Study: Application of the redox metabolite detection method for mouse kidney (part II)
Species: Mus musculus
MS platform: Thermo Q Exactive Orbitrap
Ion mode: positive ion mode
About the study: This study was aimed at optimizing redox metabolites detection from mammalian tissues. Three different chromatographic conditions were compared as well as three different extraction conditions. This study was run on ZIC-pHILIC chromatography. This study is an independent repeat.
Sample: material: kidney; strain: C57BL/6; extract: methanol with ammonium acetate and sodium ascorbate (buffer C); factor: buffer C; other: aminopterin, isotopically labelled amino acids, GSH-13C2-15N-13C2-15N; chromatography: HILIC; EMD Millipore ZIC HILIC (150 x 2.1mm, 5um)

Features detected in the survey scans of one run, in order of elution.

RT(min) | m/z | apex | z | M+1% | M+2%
8.58 | 289.175 | 1.5e5 | - | - | -
8.58 | 239.114 | 1.3e5 | - | - | -
8.58 | 219.026 | 1.3e5 | - | - | -
8.58 | 292.102 | 1.3e5 | - | - | -
8.58 | 316.096 | 1.0e5 | - | - | -
8.58 | 384.213 | 9.7e4 | - | - | -
8.58 | 403.232 | 9.7e4 | - | - | -
8.58 | 123.989 | 8.8e4 | - | - | -
8.58 | 243.074 | 8.7e4 | - | - | -
8.58 | 383.191 | 8.1e4 | - | - | -
8.58 | 185.056 | 8.1e4 | - | - | -
8.58 | 259.140 | 8.0e4 | - | - | -
8.58 | 315.166 | 7.6e4 | - | - | -
8.60 | 178.071 | 5.6e5 | - | - | -
8.60 | 187.069 | 5.0e5 | - | - | -
8.60 | 254.062 | 4.1e5 | - | - | -
8.60 | 185.590 | 3.6e5 | - | - | -
8.60 | 141.999 | 2.6e5 | - | - | -
8.60 | 148.043 | 1.9e5 | - | - | -
8.60 | 166.090 | 1.6e5 | - | - | -
8.60 | 279.047 | 1.2e5 | - | - | -
8.60 | 212.064 | 1.0e5 | - | - | -
8.60 | 320.160 | 9.3e4 | - | - | -
8.60 | 345.188 | 8.7e4 | - | - | -
8.60 | 297.142 | 8.1e4 | - | - | -
8.60 | 234.133 | 8.1e4 | - | - | -
8.60 | 129.139 | 7.0e4 | - | - | -
8.63 | 320.170 | 1.9e5 | - | - | -
8.63 | 164.029 | 1.7e5 | - | - | -
8.63 | 538.175 | 1.6e5 | - | - | -
8.63 | 174.076 | 1.6e5 | - | - | -
8.63 | 260.160 | 1.1e5 | - | - | -
8.65 | 247.140 | 7.9e5 | 1 | 10 | -
8.65 | 310.113 | 6.1e5 | - | - | -
8.65 | 275.160 | 3.8e5 | - | - | -
8.65 | 332.095 | 3.2e5 | - | - | -
8.65 | 213.084 | 2.6e5 | - | - | -
8.65 | 383.115 | 2.0e5 | - | - | -
8.65 | 233.076 | 1.8e5 | - | - | -
8.65 | 318.094 | 1.8e5 | - | - | -
8.65 | 177.069 | 1.7e5 | - | - | -
8.65 | 391.102 | 1.7e5 | - | - | -
8.65 | 367.038 | 1.6e5 | - | - | -
8.65 | 731.722 | 1.5e5 | - | - | -
8.65 | 696.142 | 1.4e5 | - | - | -
8.65 | 233.149 | 1.3e5 | - | - | -
8.65 | 296.097 | 1.1e5 | - | - | -
8.65 | 323.000 | 9.2e4 | - | - | -
8.65 | 173.092 | 8.0e4 | - | - | -
8.65 | 269.110 | 7.4e4 | - | - | -
8.65 | 213.160 | 7.0e4 | - | - | -
8.68 | 217.068 | 8.7e5 | - | - | -
8.68 | 74.060 | 7.7e5 | - | - | -
8.68 | 307.026 | 5.1e5 | - | - | -
8.68 | 222.091 | 4.7e5 | - | - | -
8.68 | 272.124 | 2.6e5 | - | - | -
8.68 | 338.182 | 2.4e5 | - | - | -
8.68 | 256.094 | 2.0e5 | - | - | -
8.68 | 193.082 | 1.9e5 | - | - | -
8.68 | 349.117 | 1.8e5 | - | - | -
8.68 | 211.019 | 1.2e5 | - | - | -
8.68 | 346.125 | 8.9e4 | - | - | -
8.68 | 701.864 | 8.3e4 | - | - | -
8.68 | 215.158 | 7.2e4 | - | - | -
8.68 | 389.020 | 7.1e4 | - | - | -
8.68 | 185.963 | 7.0e4 | - | - | -
8.70 | 180.086 | 4.4e5 | - | - | -
8.70 | 303.155 | 4.3e5 | - | - | -
8.70 | 332.163 | 3.9e5 | - | - | -
8.70 | 213.048 | 2.7e5 | - | - | -
8.70 | 113.107 | 2.6e5 | - | - | -
8.70 | 111.075 | 2.1e5 | - | - | -
8.70 | 342.127 | 1.7e5 | - | - | -
8.70 | 306.030 | 1.5e5 | - | - | -
8.70 | 236.124 | 9.6e4 | - | - | -
8.70 | 201.087 | 8.7e4 | - | - | -
8.72 | 146.165 | 1.0e6 | - | - | -
8.72 | 178.059 | 8.5e5 | - | - | -
8.72 | 213.098 | 7.0e5 | - | - | -
8.72 | 345.056 | 6.3e5 | - | - | -
8.72 | 320.145 | 5.7e5 | - | - | -
8.72 | 731.387 | 5.3e5 | - | - | -
8.72 | 731.498 | 4.6e5 | - | - | -
8.72 | 191.066 | 3.7e5 | - | - | -
8.72 | 252.144 | 3.0e5 | - | - | -
8.72 | 118.079 | 2.7e5 | - | - | -
8.72 | 294.109 | 2.7e5 | - | - | -
8.72 | 327.166 | 2.6e5 | - | - | -
8.72 | 302.071 | 2.4e5 | - | - | -
8.72 | 463.145 | 2.3e5 | - | - | -
8.72 | 221.085 | 2.1e5 | - | - | -
8.72 | 147.558 | 2.0e5 | - | - | -
8.72 | 188.176 | 1.6e5 | - | - | -
8.72 | 277.139 | 1.5e5 | - | - | -
8.72 | 430.109 | 1.3e5 | - | - | -
8.72 | 335.095 | 1.2e5 | - | - | -
8.72 | 460.105 | 1.1e5 | - | - | -
8.72 | 363.114 | 8.1e4 | - | - | -
8.75 | 157.074 | 8.5e5 | - | - | -
8.75 | 822.309 | 7.0e5 | - | - | -
8.75 | 125.076 | 6.1e5 | - | - | -
8.75 | 354.202 | 5.0e5 | - | - | -
8.75 | 888.817 | 3.3e5 | - | - | -
8.75 | 730.942 | 2.9e5 | - | - | -
8.75 | 158.154 | 2.7e5 | - | - | -
8.75 | 189.087 | 2.2e5 | - | - | -
8.75 | 940.352 | 1.9e5 | - | - | -
8.75 | 82.052 | 1.5e5 | - | - | -
8.75 | 175.073 | 1.5e5 | - | - | -
8.75 | 210.196 | 1.5e5 | - | - | -
8.75 | 434.334 | 1.4e5 | - | - | -
8.77 | 198.097 | 7.3e5 | - | - | -
8.77 | 731.276 | 6.6e5 | - | - | -
8.77 | 367.066 | 5.3e5 | - | - | -
8.77 | 318.025 | 5.2e5 | - | - | -
8.77 | 253.023 | 5.2e5 | - | - | -
8.77 | 388.173 | 5.1e5 | - | - | -
8.77 | 572.232 | 4.7e5 | - | - | -
8.77 | 688.114 | 4.6e5 | - | - | -
8.77 | 123.040 | 2.7e5 | - | - | -
8.77 | 164.085 | 2.4e5 | - | - | -
8.77 | 334.070 | 2.4e5 | - | - | -
8.80 | 822.560 | 9.5e5 | - | - | -
8.80 | 252.078 | 7.5e5 | - | - | -
8.80 | 106.086 | 2.0e5 | - | - | -
8.82 | 940.209 | 4.8e5 | - | - | -
8.82 | 276.191 | 3.8e5 | - | - | -
8.85 | 132.069 | 8.7e5 | - | - | -
8.85 | 91.058 | 8.0e5 | - | - | -
8.85 | 132.086 | 6.3e5 | - | - | -
8.85 | 86.060 | 3.8e5 | - | - | -
8.87 | 115.050 | 6.6e5 | - | - | -
8.87 | 139.123 | 5.9e5 | - | - | -
8.90 | 446.159 | 9.6e5 | - | - | -
8.90 | 822.434 | 8.3e5 | - | - | -
8.92 | 86.095 | 5.5e5 | - | - | -
8.92 | 97.991 | 4.7e5 | - | - | -
8.94 | 523.199 | 1.1e6 | - | - | -
8.94 | 258.562 | 6.1e5 | - | - | -
8.97 | 488.201 | 7.9e5 | - | - | -
8.97 | 177.127 | 6.4e5 | - | - | -
8.97 | 350.181 | 6.0e5 | - | - | -
8.97 | 72.056 | 3.4e5 | - | - | -
9.02 | 166.062 | 1.0e6 | - | - | -
9.02 | 71.072 | 7.1e5 | - | - | -
9.04 | 443.131 | 1.0e6 | - | - | -
9.04 | 124.997 | 5.5e5 | - | - | -
9.06 | 257.545 | 6.7e5 | - | - | -
9.06 | 129.018 | 6.4e5 | - | - | -
9.06 | 91.769 | 4.6e5 | - | - | -
9.09 | 126.016 | 8.6e5 | - | - | -
9.14 | 302.134 | 7.8e5 | - | - | -
9.16 | 552.084 | 8.5e5 | - | - | -
9.16 | 378.047 | 8.0e5 | - | - | -
9.16 | 235.042 | 7.6e5 | - | - | -
9.16 | 361.057 | 7.5e5 | - | - | -
9.16 | 473.085 | 6.7e5 | - | - | -
9.16 | 190.107 | 6.1e5 | - | - | -
9.16 | 332.331 | 5.8e5 | - | - | -
9.16 | 97.027 | 4.5e5 | - | - | -
9.16 | 199.021 | 4.5e5 | - | - | -
9.16 | 92.016 | 3.0e5 | - | - | -
9.19 | 822.684 | 9.5e5 | - | - | -
9.19 | 127.019 | 7.6e5 | - | - | -
9.21 | 426.047 | 5.4e5 | - | - | -
9.23 | 582.591 | 7.9e5 | 2 | 45 | -
9.23 | 395.069 | 7.6e5 | - | - | -
9.23 | 645.098 | 7.3e5 | - | - | -
9.23 | 707.606 | 6.2e5 | - | - | -
9.23 | 192.080 | 5.1e5 | - | - | -
9.23 | 822.310 | 4.8e5 | - | - | -
9.23 | 731.164 | 4.0e5 | - | - | -
9.26 | 345.078 | 1.1e6 | - | - | -
9.26 | 469.071 | 3.7e5 | - | - | -
9.26 | 531.075 | 3.2e5 | - | - | -
9.26 | 307.150 | 2.9e5 | - | - | -
9.26 | 298.039 | 2.8e5 | - | - | -
9.26 | 73.900 | 2.5e5 | - | - | -
9.26 | 281.061 | 2.0e5 | - | - | -
9.28 | 73.902 | 5.0e5 | - | - | -
9.28 | 209.077 | 4.7e5 | - | - | -
9.28 | 102.128 | 4.6e5 | - | - | -
9.28 | 524.058 | 4.3e5 | - | - | -
9.28 | 656.089 | 2.7e5 | - | - | -
9.31 | 914.145 | 1.0e6 | 1 | 31 | -
9.31 | 131.047 | 4.2e5 | - | - | -
9.31 | 336.119 | 3.0e5 | - | - | -
9.31 | 889.147 | 2.3e5 | - | - | -
9.31 | 290.080 | 1.8e5 | - | - | -
9.33 | 190.071 | 5.5e5 | - | - | -
9.33 | 428.036 | 5.3e5 | - | - | -
9.33 | 220.075 | 4.1e5 | - | - | -
9.33 | 147.086 | 3.7e5 | - | - | -
9.33 | 319.149 | 3.3e5 | - | - | -
9.33 | 301.114 | 2.4e5 | - | - | -
9.33 | 87.055 | 2.0e5 | - | - | -
9.33 | 130.059 | 1.8e5 | - | - | -
9.33 | 384.548 | 1.4e5 | - | - | -
9.35 | 177.123 | 2.3e5 | - | - | -
9.35 | 800.121 | 2.0e5 | - | - | -
